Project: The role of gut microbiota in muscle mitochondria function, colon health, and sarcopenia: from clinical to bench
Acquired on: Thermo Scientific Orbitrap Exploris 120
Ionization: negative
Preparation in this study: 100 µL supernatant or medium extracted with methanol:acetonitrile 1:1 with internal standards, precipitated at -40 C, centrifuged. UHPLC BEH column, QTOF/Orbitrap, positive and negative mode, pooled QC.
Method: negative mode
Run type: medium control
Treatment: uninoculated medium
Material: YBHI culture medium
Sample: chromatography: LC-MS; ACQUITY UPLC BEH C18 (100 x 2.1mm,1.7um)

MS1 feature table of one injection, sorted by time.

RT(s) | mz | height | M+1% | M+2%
102 | 1052.0 | 4.8e5 | - | -
102 | 978.7 | 4.2e5 | - | -
102 | 943.5 | 3.8e5 | - | -
102 | 90.0 | 2.6e5 | - | -
102 | 983.3 | 2.4e5 | - | -
102 | 875.3 | 2.3e5 | - | -
102 | 931.8 | 1.9e5 | 83 | -
102 | 732.0 | 1.5e5 | - | -
103 | 981.3 | 5.5e5 | - | -
103 | 163.0 | 4.2e5 | - | -
103 | 410.2 | 4.0e5 | - | -
103 | 874.0 | 3.0e5 | - | -
103 | 263.1 | 2.7e6 | - | -
103 | 213.1 | 2.5e6 | 12 | -
103 | 315.1 | 1.4e6 | - | -
103 | 119.0 | 1.2e6 | - | -
103 | 350.2 | 6.1e5 | - | -
103 | 980.7 | 5.8e5 | - | -
103 | 840.7 | 4.0e5 | - | -
103 | 368.2 | 3.9e5 | - | -
103 | 693.3 | 3.9e5 | - | -
103 | 947.0 | 3.8e5 | - | -
103 | 1050.0 | 3.1e5 | - | -
103 | 694.0 | 3.1e5 | - | -
103 | 876.0 | 2.5e5 | 68 | -
103 | 79.0 | 2.1e5 | - | -
103 | 1105.0 | 2.1e5 | - | -
103 | 319.1 | 1.7e5 | - | -
104 | 247.0 | 2.9e6 | 28 | -
104 | 128.0 | 2.8e6 | - | -
104 | 264.0 | 2.5e6 | - | -
104 | 356.2 | 2.0e6 | 17 | -
104 | 201.1 | 2.0e6 | - | -
104 | 166.0 | 1.9e6 | - | -
104 | 291.1 | 1.9e6 | - | -
104 | 307.1 | 1.7e6 | - | -
104 | 437.3 | 1.6e6 | 22 | -
104 | 75.0 | 1.5e6 | - | -
104 | 152.0 | 1.5e6 | - | -
104 | 164.0 | 1.3e6 | - | -
104 | 469.2 | 1.1e6 | 30 | -
104 | 183.0 | 9.2e5 | - | -
104 | 182.1 | 9.1e5 | - | -
104 | 167.0 | 8.6e5 | - | -
104 | 281.1 | 8.5e5 | - | -
104 | 386.2 | 8.3e5 | - | -
104 | 317.1 | 8.2e5 | - | -
104 | 200.1 | 8.0e5 | - | -
104 | 487.3 | 7.5e5 | - | -
104 | 331.2 | 6.8e5 | - | -
104 | 333.1 | 6.7e5 | - | -
104 | 102.0 | 6.7e5 | - | -
104 | 491.3 | 6.4e5 | - | -
104 | 125.0 | 6.2e5 | - | -
104 | 316.1 | 6.0e5 | - | -
104 | 253.1 | 6.0e5 | - | -
104 | 218.1 | 5.8e5 | - | -
104 | 212.1 | 5.4e5 | - | -
104 | 402.2 | 4.3e5 | - | -
104 | 126.0 | 4.3e5 | - | -
104 | 370.2 | 4.2e5 | - | -
104 | 476.2 | 4.1e5 | - | -
104 | 150.1 | 3.9e5 | - | -
104 | 153.0 | 3.4e5 | - | -
104 | 169.0 | 3.4e5 | - | -
104 | 351.2 | 2.9e5 | - | -
104 | 151.0 | 1.4e5 | - | -
105 | 283.1 | 3.1e6 | 12 | 15
105 | 396.2 | 2.9e6 | 18 | -
105 | 198.0 | 2.7e6 | - | -
105 | 260.1 | 2.6e6 | - | -
105 | 455.3 | 1.6e6 | - | -
105 | 362.2 | 1.6e6 | 21 | -
105 | 94.9 | 1.5e6 | - | -
105 | 230.1 | 1.5e6 | - | -
105 | 398.2 | 1.3e6 | 19 | -
105 | 196.1 | 1.2e6 | - | -
105 | 300.0 | 1.2e6 | - | -
105 | 326.2 | 1.2e6 | - | -
105 | 231.1 | 1.1e6 | - | -
105 | 99.0 | 1.1e6 | - | -
105 | 232.1 | 9.9e5 | - | -
105 | 335.1 | 9.5e5 | - | -
105 | 137.0 | 8.8e5 | - | -
105 | 294.1 | 8.5e5 | - | -
105 | 191.0 | 7.0e5 | - | -
105 | 537.2 | 6.9e5 | - | -
105 | 511.3 | 6.8e5 | - | -
105 | 529.3 | 6.2e5 | - | -
105 | 393.2 | 5.8e5 | - | -
105 | 390.2 | 5.4e5 | - | -
105 | 145.1 | 5.4e5 | - | -
105 | 440.2 | 5.1e5 | - | -
105 | 219.0 | 3.5e5 | - | -
105 | 395.1 | 3.4e5 | - | -
105 | 431.1 | 3.3e5 | - | -
105 | 353.1 | 2.8e5 | - | -
105 | 489.3 | 2.7e5 | - | -
105 | 254.1 | 2.7e5 | - | -
105 | 298.1 | 2.4e5 | - | -
105 | 415.2 | 2.4e5 | - | -
105 | 502.3 | 2.2e5 | - | -
105 | 539.2 | 1.9e5 | - | -
105 | 305.1 | 2.0e6 | - | -
105 | 138.0 | 2.0e6 | - | -
105 | 154.0 | 4.5e5 | - | -
105 | 460.1 | 4.3e5 | - | -
105 | 616.4 | 4.2e5 | - | -
105 | 348.2 | 3.9e5 | - | -
105 | 634.3 | 2.9e5 | - | -
105 | 110.0 | 2.6e5 | - | -
106 | 400.2 | 8.8e5 | - | -
106 | 377.1 | 6.6e5 | - | -
106 | 439.1 | 3.8e5 | - | -
106 | 703.4 | 2.5e5 | - | -
106 | 569.2 | 1.9e5 | - | -
107 | 199.1 | 2.9e6 | - | -
107 | 162.0 | 1.8e6 | - | -
107 | 293.1 | 1.3e6 | - | -
107 | 172.1 | 1.2e6 | - | -
107 | 157.0 | 1.1e6 | - | -
107 | 175.0 | 8.8e5 | - | -
107 | 289.1 | 7.5e5 | - | -
107 | 418.2 | 3.7e5 | - | -
107 | 633.4 | 2.9e5 | - | -
107 | 500.3 | 2.5e5 | - | -
107 | 737.4 | 1.7e5 | - | -
107 | 246.1 | 1.7e6 | - | -
107 | 100.0 | 1.2e6 | - | -
107 | 224.0 | 1.1e6 | - | -
107 | 456.2 | 6.7e5 | - | -
107 | 85.0 | 6.3e5 | - | -
107 | 406.2 | 4.8e5 | - | -
107 | 549.3 | 3.6e5 | - | -
107 | 298.2 | 3.5e5 | - | -
107 | 585.2 | 3.3e5 | - | -
107 | 581.3 | 2.0e5 | - | -
107 | 448.1 | 1.6e5 | - | -
108 | 419.2 | 6.8e5 | - | -
108 | 534.3 | 6.4e5 | - | -
108 | 283.3 | 5.2e5 | - | -
108 | 208.1 | 5.1e5 | - | -
108 | 281.2 | 4.9e5 | - | -
109 | 74.0 | 3.2e5 | - | -
109 | 80.0 | 1.7e5 | - | -
109 | 481.2 | 1.7e5 | - | -
109 | 129.0 | 3.0e6 | - | -
109 | 247.0 | 2.2e6 | - | -
109 | 348.2 | 1.6e6 | 26 | -
109 | 384.2 | 8.0e5 | - | -
109 | 346.2 | 7.5e5 | - | -
109 | 195.1 | 6.6e5 | - | -
109 | 457.2 | 5.3e5 | - | -
109 | 554.3 | 3.0e5 | - | -
109 | 211.0 | 2.5e5 | - | -
109 | 480.1 | 2.1e5 | - | -
110 | 187.1 | 2.4e6 | - | -
110 | 507.3 | 1.6e6 | - | -
110 | 321.1 | 1.3e6 | - | -
110 | 144.0 | 1.2e6 | - | -
110 | 114.1 | 6.4e5 | - | -
110 | 477.3 | 6.0e5 | 32 | 29
110 | 190.1 | 5.7e5 | - | -
110 | 501.3 | 5.4e5 | - | -
110 | 530.3 | 4.9e5 | - | -
110 | 597.2 | 4.2e5 | - | -
110 | 686.3 | 4.1e5 | - | -
110 | 684.3 | 3.9e5 | - | -
110 | 666.4 | 3.4e5 | - | -
110 | 552.3 | 2.0e5 | - | -
110 | 297.2 | 1.9e5 | - | -
110 | 572.3 | 1.9e5 | - | -
110 | 504.3 | 1.5e5 | - | -
111 | 279.1 | 2.8e6 | 26 | -
111 | 443.2 | 2.6e6 | 31 | 9
111 | 338.1 | 1.8e6 | - | -
111 | 487.4 | 1.6e6 | 24 | -
111 | 197.0 | 1.5e6 | - | -
111 | 525.3 | 1.4e6 | - | -
111 | 156.0 | 1.2e6 | - | -
111 | 275.1 | 1.2e6 | - | -
111 | 441.3 | 1.0e6 | - | -
111 | 281.1 | 9.1e5 | - | -
111 | 255.2 | 7.9e5 | - | -
111 | 543.3 | 6.9e5 | - | -
111 | 560.3 | 5.6e5 | - | -
111 | 547.3 | 5.1e5 | 46 | -
111 | 303.1 | 4.9e5 | - | -
111 | 323.1 | 4.9e5 | - | -
111 | 84.0 | 4.7e5 | - | -
111 | 580.3 | 4.3e5 | - | -
111 | 138.1 | 3.9e5 | - | -
111 | 108.0 | 3.9e5 | - | -
111 | 475.3 | 3.1e5 | - | -
111 | 430.2 | 2.7e5 | - | -
111 | 509.3 | 2.6e5 | - | -
111 | 483.2 | 2.4e5 | - | -
111 | 604.4 | 2.4e5 | - | -
111 | 109.0 | 2.4e5 | - | -
111 | 210.1 | 2.3e5 | - | -
